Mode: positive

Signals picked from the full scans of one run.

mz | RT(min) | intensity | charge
492.113 | 5.49 | 8.1e0 | -
111.982 | 5.50 | 1.9e1 | -
111.521 | 5.50 | 8.1e0 | -
744.210 | 5.51 | 5.1e1 | -
110.020 | 5.51 | 1.5e1 | -
139.987 | 5.51 | 1.1e1 | -
401.152 | 5.51 | 6.1e0 | -
791.157 | 5.52 | 1.3e1 | -
115.962 | 5.52 | 1.2e1 | -
746.184 | 5.53 | 2.4e1 | -
771.204 | 5.53 | 1.8e1 | -
331.079 | 5.54 | 4.1e1 | -
517.140 | 5.54 | 2.2e1 | -
759.198 | 5.55 | 3.3e1 | -
671.185 | 5.55 | 2.7e1 | -
171.986 | 5.56 | 1.2e1 | -
761.220 | 5.56 | 1.8e1 | -
114.972 | 5.56 | 1.2e1 | -
835.275 | 5.57 | 2.7e1 | -
592.199 | 5.57 | 2.6e1 | -
102.087 | 5.58 | 8.1e0 | -
130.010 | 5.59 | 1.5e1 | -
143.037 | 5.61 | 9.1e0 | -
112.015 | 5.63 | 2.7e1 | -
661.182 | 5.63 | 8.1e0 | -
468.226 | 5.64 | 4.1e1 | -
159.961 | 5.64 | 1.1e1 | -
171.992 | 5.66 | 1.9e1 | -
156.968 | 5.66 | 1.6e1 | -
145.932 | 5.66 | 1.3e1 | -
491.102 | 5.66 | 8.1e0 | -
249.121 | 5.66 | 8.1e0 | -
721.237 | 5.67 | 9.1e0 | -
128.952 | 5.67 | 5.6e1 | -
110.017 | 5.68 | 1.5e1 | -
130.007 | 5.69 | 1.6e1 | -
143.041 | 5.69 | 7.1e0 | -
139.036 | 5.69 | 6.1e0 | -
139.988 | 5.72 | 9.2e0 | -
111.019 | 5.73 | 5.4e1 | -
156.972 | 5.74 | 9.3e0 | -
711.186 | 5.74 | 8.1e0 | -
771.205 | 5.75 | 3.1e1 | -
100.508 | 5.75 | 2.0e1 | -
114.969 | 5.76 | 8.1e0 | -
110.019 | 5.77 | 2.4e1 | -
457.178 | 5.78 | 7.1e0 | -
100.010 | 5.78 | 6.1e0 | -
186.957 | 5.79 | 4.5e1 | -
331.077 | 5.79 | 2.9e1 | -
581.134 | 5.80 | 9.4e0 | -
111.983 | 5.81 | 2.9e1 | -
139.990 | 5.83 | 6.4e0 | -
102.014 | 5.84 | 1.2e1 | -
219.101 | 5.85 | 2.1e1 | -
111.986 | 5.85 | 2.0e1 | -
141.959 | 5.86 | 4.6e1 | -
112.016 | 5.86 | 2.4e1 | -
1546.543 | 5.87 | 1.1e1 | -
1429.309 | 5.88 | 1.0e1 | -
177.059 | 5.88 | 8.1e0 | -
171.155 | 5.88 | 6.8e0 | -
115.966 | 5.90 | 1.7e1 | -
112.957 | 5.90 | 1.2e1 | -
114.968 | 5.90 | 9.1e0 | -
329.982 | 5.93 | 2.8e1 | -
117.932 | 5.93 | 7.2e0 | -
358.142 | 5.94 | 3.3e1 | -
139.038 | 5.94 | 2.6e1 | -
689.202 | 5.94 | 1.4e1 | -
158.005 | 5.97 | 2.7e1 | -
145.931 | 5.98 | 1.4e1 | -
149.959 | 5.98 | 9.0e0 | -
171.994 | 6.00 | 1.5e1 | -
111.519 | 6.00 | 1.1e1 | -
111.983 | 6.01 | 2.1e1 | -
130.007 | 6.01 | 1.9e1 | -
169.975 | 6.01 | 1.7e1 | -
128.950 | 6.02 | 5.0e1 | -
115.964 | 6.02 | 1.7e1 | -
193.120 | 6.02 | 1.5e1 | -
156.966 | 6.02 | 9.1e0 | -
102.014 | 6.04 | 1.6e1 | -
102.088 | 6.04 | 7.1e0 | -
126.959 | 6.05 | 7.1e0 | -
110.018 | 6.06 | 2.0e1 | -
201.006 | 6.06 | 7.1e0 | -
241.886 | 6.07 | 1.3e1 | -
186.957 | 6.08 | 3.8e1 | -
479.129 | 6.08 | 8.7e0 | -
659.201 | 6.09 | 4.0e1 | -
527.142 | 6.11 | 1.4e1 | -
671.182 | 6.11 | 1.4e1 | -
112.015 | 6.11 | 2.9e1 | -
159.968 | 6.11 | 1.4e1 | -
208.941 | 6.11 | 1.0e1 | -
141.957 | 6.13 | 4.3e1 | -
158.001 | 6.13 | 3.3e1 | -
207.069 | 6.13 | 7.1e0 | -
102.090 | 6.16 | 1.1e1 | -
